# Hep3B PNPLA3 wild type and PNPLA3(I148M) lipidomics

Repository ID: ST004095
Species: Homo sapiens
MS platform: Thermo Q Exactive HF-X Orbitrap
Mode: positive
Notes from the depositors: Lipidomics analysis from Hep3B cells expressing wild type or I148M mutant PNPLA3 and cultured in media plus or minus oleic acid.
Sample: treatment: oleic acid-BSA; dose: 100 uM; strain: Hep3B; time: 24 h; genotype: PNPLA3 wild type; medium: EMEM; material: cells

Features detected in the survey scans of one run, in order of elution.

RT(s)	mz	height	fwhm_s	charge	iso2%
1297	688.6327	9.4e5	17	-	-
1298	1826.6321	2.8e6	4	1	82
1298	956.8635	2.6e6	4	1	-
1298	226.9648	1.2e6	6	-	-
1298	226.9586	1.2e6	5	-	-
1298	707.6067	1.0e6	9	-	-
1298	665.6546	4.3e6	33	-	-
1298	1800.6212	2.5e6	4	1	-
1298	967.8797	2.4e6	13	-	-
1298	226.7142	1.4e6	6	-	-
1298	512.3006	6.8e5	4	-	-
1299	927.7767	6.0e6	5	1	23
1299	898.9192	4.4e6	5	-	-
1299	914.8844	4.1e6	4	1	-
1299	949.8945	2.6e6	5	-	-
1299	226.7076	1.5e6	6	-	-
1299	661.6130	1.4e6	5	-	-
1299	701.5826	9.6e5	6	-	-
1299	282.2789	7.6e5	7	-	-
1300	888.5274	1.9e6	4	-	-
1300	879.8190	1.2e6	4	-	-
1300	931.8507	9.2e5	4	-	-
1300	747.6615	9.0e5	6	-	-
1301	1036.9254	6.8e6	5	1	33
1301	1743.6317	4.7e6	4	1	-
1301	937.8655	4.0e6	4	-	-
1301	901.7620	3.5e6	4	1	-
1301	922.8727	3.2e6	5	-	-
1301	1000.9065	1.3e6	8	-	-
1302	551.5030	2.4e6	11	-	-
1302	759.6759	2.3e6	10	-	-
1303	1339.2812	4.2e6	4	-	-
1303	746.6576	3.4e6	13	-	-
1303	663.6084	2.7e6	4	-	-
1303	758.6813	2.7e6	4	-	-
1303	680.6339	2.4e6	4	-	-
1303	680.4802	1.8e6	24	-	-
1303	381.3515	1.7e6	4	-	-
1303	420.3182	8.4e5	4	-	-
1304	1316.2933	4.0e6	4	-	-
1304	1331.2285	2.5e6	4	1	-
1304	1352.2947	1.8e6	6	1	-
1304	790.5876	6.2e5	18	-	-
1305	1309.2515	7.6e6	4	1	51
1305	367.2861	4.7e6	6	-	-
1305	371.4337	4.4e6	6	-	-
1305	674.6708	4.0e6	4	-	-
1305	299.2732	2.4e6	6	-	-
1305	271.2418	1.6e6	6	-	-
1305	368.2803	1.3e6	5	-	-
1305	372.4460	1.2e6	7	-	-
1305	1027.9110	1.1e6	13	-	-
1305	556.4417	1.1e6	58	-	-
1305	1005.8560	6.5e5	4	-	-
1306	247.2418	7.6e6	6	1	-
1306	273.2574	6.6e6	6	1	-
1306	233.2263	6.5e6	6	1	-
1306	219.2107	5.7e6	6	1	-
1306	201.1637	5.5e6	6	1	-
1306	217.1950	5.2e6	7	-	-
1306	261.2575	4.4e6	6	1	-
1306	245.2262	2.6e6	7	-	-
1306	255.2104	2.2e6	7	-	-
1306	207.2106	2.1e6	6	-	-
1306	285.2573	1.9e6	6	-	-
1306	219.7605	1.7e6	5	-	-
1306	241.1949	1.5e6	5	-	-
1306	204.1827	1.4e6	6	-	-
1306	218.1983	1.4e6	4	-	-
1306	760.6720	1.2e6	21	-	-
1306	231.2104	1.1e6	5	-	-
1306	249.2574	9.8e5	7	-	-
1306	724.6601	8.3e5	6	-	-
1306	229.1949	7.1e6	6	1	-
1306	203.1794	5.4e6	6	-	-
1306	313.2887	4.4e6	6	-	-
1306	651.6066	3.6e6	5	1	-
1306	205.1949	2.7e6	6	-	-
1306	221.2262	2.6e6	6	-	-
1306	327.3043	2.3e6	6	-	-
1306	386.3775	1.7e6	6	-	-
1306	219.8720	1.6e6	4	-	-
1306	214.4532	1.5e6	12	-	-
1306	219.6491	1.5e6	4	-	-
1306	219.0956	1.2e6	5	-	-
1306	218.8724	1.1e6	5	-	-
1307	218.9777	3.6e6	5	-	-
1307	219.0892	2.4e6	5	-	-
1307	369.3947	2.3e6	6	-	-
1307	218.8663	2.2e6	5	-	-
1307	235.2418	2.0e6	7	-	-
1307	1305.3419	1.4e6	5	-	-
1307	628.4991	9.2e5	33	-	-
1308	1324.1774	3.9e6	4	1	-
1308	214.4480	2.5e6	9	-	-
1308	725.6876	2.1e6	67	-	-
1308	952.8369	9.4e5	4	-	-
1309	1345.2498	6.5e6	7	1	68
1309	673.5885	3.0e6	7	1	-
1309	689.5624	1.2e6	6	-	-
1310	694.6495	6.5e6	5	1	19
1310	1946.8303	5.9e6	3	-	-
1310	998.9104	3.5e6	5	1	-
1310	925.8190	1.4e6	4	-	-
1310	681.4831	8.7e5	6	-	-
1310	679.6344	8.2e5	6	-	-
1310	1028.9150	7.7e5	10	-	-
1310	371.3156	6.1e5	5	-	-
1310	234.0971	5.7e5	4	-	-
1311	1036.9250	6.9e6	8	1	-
1311	1300.2610	5.1e6	4	1	47
1311	1333.2487	5.1e6	4	1	52
1311	1958.8350	2.2e6	3	1	-
1311	1005.8570	1.2e6	5	1	-
1311	256.2632	7.9e5	5	-	-
1311	537.5353	7.4e5	6	-	-
1312	1896.7409	3.6e6	4	1	101
1312	1925.8620	1.6e6	4	-	-
1312	891.8557	8.9e5	5	-	-
1313	723.6009	5.9e6	58	-	-
1313	301.2887	5.4e6	5	1	-
1313	1290.2076	3.2e6	4	1	54
1313	210.3059	2.7e6	4	-	-
1313	1034.9098	2.2e6	5	1	-
1313	1033.9676	2.1e6	4	1	-
1313	210.4175	1.9e6	4	-	-
1313	993.9356	1.8e6	4	1	-
1313	210.1945	1.7e6	4	3	-
1313	665.6241	1.4e6	4	1	-
1313	737.6954	1.3e6	4	-	-
1313	210.3123	1.2e6	4	-	-
1313	314.2920	1.1e6	4	-	-
1313	1349.2700	8.2e5	13	-	-
1314	663.4535	4.0e6	15	1	-
1314	1272.1537	2.9e6	4	1	54
1314	751.6364	2.8e6	4	1	-
1314	864.8382	2.2e6	6	1	-
1314	1937.7769	1.4e6	4	1	-
1314	723.5109	1.2e6	7	-	-
1314	1312.1894	1.0e6	4	1	-
1314	468.3895	6.7e5	191	-	-
1314	1612.4956	2.1e6	4	1	-
1314	1411.2947	1.7e6	5	1	-
1314	631.5654	1.0e6	8	-	-
1315	1007.8409	6.5e6	5	1	37
1315	700.6067	2.0e6	191	-	-
1315	659.5984	1.6e6	7	1	-
1315	969.8865	1.2e6	5	-	-
1315	584.4731	9.6e5	191	-	-
1316	996.0413	3.8e6	5	1	-
1316	977.9057	3.8e6	5	1	-
1316	657.5928	3.3e6	192	-	-
1316	1028.9602	3.1e6	5	1	-
1316	570.4574	2.2e6	106	1	-
1316	1027.9388	2.1e6	4	-	-
1316	246.7227	1.7e6	5	-	-
1316	1026.9418	1.7e6	5	-	-
1316	246.7304	1.4e6	6	-	-
1316	246.9738	1.3e6	5	-	-
1316	961.4400	1.1e6	4	-	-
1316	246.9809	1.0e6	5	-	-
1316	1651.5264	1.0e6	4	-	-
1317	666.6583	2.5e6	163	-	-
1317	240.2263	1.3e6	5	-	-
1317	717.6129	1.1e6	21	-	-
1317	452.3945	9.4e5	135	-	-
1318	577.5184	8.1e6	5	1	-
1318	981.8234	5.5e6	8	1	32
1318	952.2446	3.2e6	5	1	-
1318	969.6593	3.2e6	4	-	-
1318	970.6760	2.2e6	5	-	-
1318	666.6015	2.1e6	186	-	-
1318	1909.7136	2.1e6	4	1	-
1318	282.2788	1.7e6	5	-	-
1318	658.5097	1.6e6	103	-	-
1318	240.2190	1.2e6	6	-	-
1318	240.4767	9.5e5	7	-	-
1318	565.5665	9.4e5	202	-	-
1318	394.3526	8.1e5	178	-	-
1318	672.5255	7.4e5	86	-	-
1318	399.2503	6.4e5	13	-	-
1319	633.5814	1.5e6	8	1	-
1319	384.3256	1.1e6	187	-	-
1319	397.3826	1.0e6	5	-	-
1319	637.6240	8.6e5	14	-	-
1319	1627.5164	7.7e5	4	-	-
1319	606.5535	6.1e5	7	-	-
1320	1877.7414	4.3e6	7	1	79
1320	1321.2495	2.8e6	4	1	67
1320	1296.2370	2.0e6	4	-	-
1320	551.5032	2.0e6	4	1	-
1320	274.2738	1.9e6	206	-	-
1320	1335.2640	1.5e6	4	1	-
1320	719.6492	1.1e6	185	-	-
1321	1599.4963	1.0e6	4	1	-
1321	1005.8579	9.2e5	4	-	-
1321	1062.9445	9.0e5	9	1	-
1321	1017.8776	7.0e5	6	-	-
1322	1010.9101	7.2e6	10	1	-
1322	512.4157	9.8e5	201	-	-
1322	371.3573	8.8e5	4	-	-
1322	204.0979	6.3e5	200	-	-
1322	850.7846	7.9e6	4	1	15
1322	874.7855	7.0e6	4	1	-
1322	930.8477	5.5e6	4	1	-
1322	848.7693	5.4e6	4	1	-
1322	724.6046	2.8e6	205	-	-
1322	760.5838	2.4e6	4	-	-
1322	822.7539	2.1e6	4	-	-
1322	732.5483	1.5e6	13	1	-
1322	824.7692	1.4e6	4	-	-
1322	702.5381	1.1e6	203	-	-
1322	438.3788	1.1e6	191	-	-
1322	383.3307	7.7e5	13	-	-
1322	1689.5409	6.3e5	5	1	-
1322	1715.5597	5.7e5	5	-	-
1322	776.5729	5.6e5	7	-	-
1323	668.6166	2.2e6	185	-	-
1323	1851.7265	1.9e6	6	1	96
1323	935.9715	1.3e6	4	-	-
1323	935.7722	1.2e6	5	-	-
1323	943.2962	1.1e6	6	1	-
1323	926.5750	1.1e6	6	-	-
1323	352.2456	8.2e5	101	-	-
1323	639.5822	7.8e5	184	-	-
1323	927.5645	7.2e5	6	-	-
1324	990.9054	5.8e6	6	1	28
1324	798.7121	4.0e6	5	1	-
1324	955.8079	3.9e6	7	1	25
1324	1065.9611	2.5e6	9	-	-
1325	1038.9413	4.6e6	7	1	-
1325	635.5969	4.1e6	6	1	11
1325	607.5657	1.4e6	5	1	-
1325	1825.7100	1.2e6	3	1	72
1325	579.5315	9.6e5	12	-	-
1325	575.5035	7.3e5	5	-	-
1326	913.8191	6.1e6	5	1	16
1326	929.7922	1.9e6	5	1	-
1326	549.4867	1.1e6	11	1	-
1326	690.6469	5.7e5	5	-	-
1327	1005.8837	3.3e6	5	1	23
1327	1056.9516	1.2e6	5	1	-
1328	1295.2343	2.4e6	5	1	38
1328	1027.9428	1.9e6	6	1	31
1328	1021.8554	8.6e5	5	-	-
1329	979.8661	4.5e6	7	1	28
1329	343.1724	5.7e5	12	-	-
1330	1030.9363	1.9e6	7	1	25
1330	995.8401	1.1e6	7	1	-
1330	1361.2808	1.0e6	4	1	58
1331	722.6808	1.5e6	5	-	-
1332	953.8501	1.3e6	10	1	22
1333	1090.9732	3.1e6	5	1	30
1333	968.8862	1.3e6	20	1	-
1333	1024.9275	6.6e5	14	1	-
1333	1401.3128	1.4e6	8	-	-
1333	675.6272	9.2e5	9	1	-
1334	918.8840	2.4e6	8	1	25
1334	1403.3180	1.1e6	7	1	-
1334	285.2422	7.5e5	55	-	-
1334	1654.5455	5.6e5	5	-	-
1335	1380.2469	3.7e6	6	1	64
1335	419.3153	3.4e6	101	-	-
1335	1349.2810	2.9e6	5	1	54
1335	1358.2694	2.1e6	5	1	73
1335	391.2836	1.4e6	21	-	-
1335	287.2730	1.4e6	5	-	-
1335	256.2633	9.9e5	30	-	-
1335	752.6907	9.7e5	5	1	-
1335	273.1847	9.6e5	19	-	-
1335	1396.2254	7.1e5	4	1	-
1335	203.1794	6.2e5	5	-	-
1336	1047.9825	4.3e6	5	1	32
1336	243.2108	2.1e6	5	1	-
1336	259.2418	1.5e6	5	-	-
1336	723.6780	1.5e6	7	1	-
1336	257.2263	1.5e6	5	-	-
1336	215.1793	1.3e6	5	-	-
1336	679.6354	1.1e6	12	1	-
1336	273.2574	9.9e5	5	-	-
1336	229.1951	9.8e5	4	-	-
1336	233.2262	8.7e5	5	-	-
1336	247.2418	8.4e5	4	-	-
1336	201.1637	7.2e5	5	-	-
1337	892.8688	6.6e6	5	1	19
1337	1402.3142	1.7e6	8	-	-
1337	619.6019	1.6e6	5	-	-
1337	313.1432	1.2e6	103	1	-
1337	620.6059	1.1e6	5	-	-
1337	723.5111	9.6e5	14	-	-
1337	1062.9401	7.9e5	4	-	-
1337	631.5652	6.9e5	4	-	-
1338	1693.5743	2.3e6	5	1	98
1338	748.6958	2.2e6	5	1	-
1338	1427.3287	1.5e6	9	-	-
1338	1006.5472	9.8e5	5	-	-
1338	681.4834	7.1e5	40	-	-
1338	420.3322	5.7e5	19	-	-
1339	922.8787	7.9e6	5	1	21
1339	1070.9677	7.2e6	5	1	28
1339	1035.8722	4.9e6	5	1	29
1339	1064.9563	3.6e6	5	-	-
1339	684.6118	2.3e6	188	-	-
1339	537.5353	1.2e6	27	-	-
1339	604.5383	1.1e6	5	-	-
1339	1699.5319	1.0e6	4	-	-
1339	1055.9715	1.0e6	6	-	-
1339	512.3008	8.7e5	185	-	-
1339	253.7306	7.9e5	5	-	-
1339	218.2113	7.3e5	11	-	-
1340	715.6599	5.8e6	6	1	14
1340	1040.9559	4.3e6	13	-	-
1340	665.5981	3.8e6	188	-	-
1340	1985.8381	2.7e6	4	1	75
1340	1056.9886	2.1e6	4	1	-
1340	313.3211	1.9e6	195	-	-
1340	713.6550	1.3e6	7	-	-
1340	1066.9645	1.2e6	6	-	-
1340	747.6608	1.2e6	80	-	-
1340	593.5869	1.1e6	6	1	-
1340	600.4680	1.0e6	180	-	-
1340	1667.5576	9.4e5	5	1	89
1340	605.5491	8.8e5	6	-	-
1340	504.0408	8.5e5	110	-	-
1340	725.6077	8.1e5	17	-	-
1340	743.6771	8.1e5	35	-	-
1340	708.6084	7.8e5	25	-	-
1340	290.2686	7.5e5	41	-	-
1341	1044.9527	6.7e6	5	1	38
1341	577.5187	2.9e6	5	-	-
1341	1959.8210	2.3e6	4	1	-
1341	988.8054	2.1e6	10	1	-
1341	704.6302	1.6e6	223	-	-
1341	681.5945	7.7e5	72	-	-
1341	1039.9433	2.2e6	10	-	-
1341	866.8527	1.7e6	4	1	-
1341	403.2323	6.1e5	28	-	-
1342	661.6127	9.0e5	7	-	-
1342	496.4207	7.6e5	203	-	-
1342	739.5723	5.9e5	83	-	-
1343	745.6563	7.6e6	206	1	-
1343	670.6495	6.4e6	4	1	10
1343	1306.2383	4.0e6	4	1	61
1343	383.3669	3.2e6	5	1	-
1343	1363.2953	2.1e6	6	1	68
1343	1428.3288	1.5e6	9	1	-
1343	658.5962	1.4e6	191	-	-
1343	338.3415	1.4e6	200	-	-
1343	420.3183	9.8e5	46	-	-
1343	1006.8608	7.2e5	21	-	-
1343	697.6600	6.5e5	4	-	-
1343	579.5321	6.1e5	10	-	-
1344	1328.2189	3.0e6	5	1	56
1344	800.7272	1.3e6	5	-	-
1344	1980.8366	1.3e6	4	1	-
1344	243.2107	1.2e6	4	-	-
1344	287.2730	1.0e6	4	-	-
1344	257.2260	9.9e5	4	-	-
1344	215.1794	9.1e5	4	-	-
1344	371.3153	6.7e5	10	-	-
1344	247.2416	6.0e5	4	-	-
1344	259.2419	5.8e5	4	-	-
1345	1641.5432	2.9e6	5	1	60
1345	1646.4963	9.4e5	5	1	-
1346	689.6436	7.6e6	7	1	12
1346	1009.8556	5.3e6	11	1	28
1346	603.5344	3.6e6	5	1	-
1346	1959.8197	2.6e6	5	-	-
1346	979.8977	1.9e6	5	-	-
1346	998.0741	1.9e6	11	-	-
1346	1012.9257	1.6e6	5	1	-
1346	980.8842	1.3e6	5	-	-
1346	999.0898	1.3e6	4	-	-
1346	247.2267	8.0e5	11	-	-
1346	546.2851	7.7e5	156	-	-
1346	247.2342	5.8e5	11	-	-
1347	703.6258	6.0e6	193	-	-
1347	1030.9663	2.9e6	9	1	-
1347	702.6503	2.0e6	192	-	-
1347	1615.5237	1.1e6	7	1	70
1347	1005.8571	1.0e6	12	-	-
1347	955.2256	8.6e5	5	-	-
1348	577.5185	3.8e6	5	1	-
1348	1907.7881	3.1e6	5	1	98
1348	1933.8052	2.9e6	5	1	108
1348	954.2400	1.3e6	5	-	-
1348	971.6982	1.3e6	5	-	-
1348	1093.9929	7.1e5	4	-	-
1348	527.4342	6.0e5	22	-	-
1349	1018.9365	6.8e6	5	1	27
1349	983.8324	2.7e6	4	-	-
1349	1027.9117	9.7e5	168	-	-
1349	985.8393	9.0e5	4	-	-
1349	746.5628	6.7e5	182	-	-
1350	663.6280	3.9e6	6	1	-
1350	1028.9593	7.6e6	6	1	-
1350	906.8851	1.2e6	6	1	-
1350	800.7263	1.2e6	5	1	-
1350	1882.7744	1.1e6	4	1	-
1351	941.8508	5.6e6	5	1	25
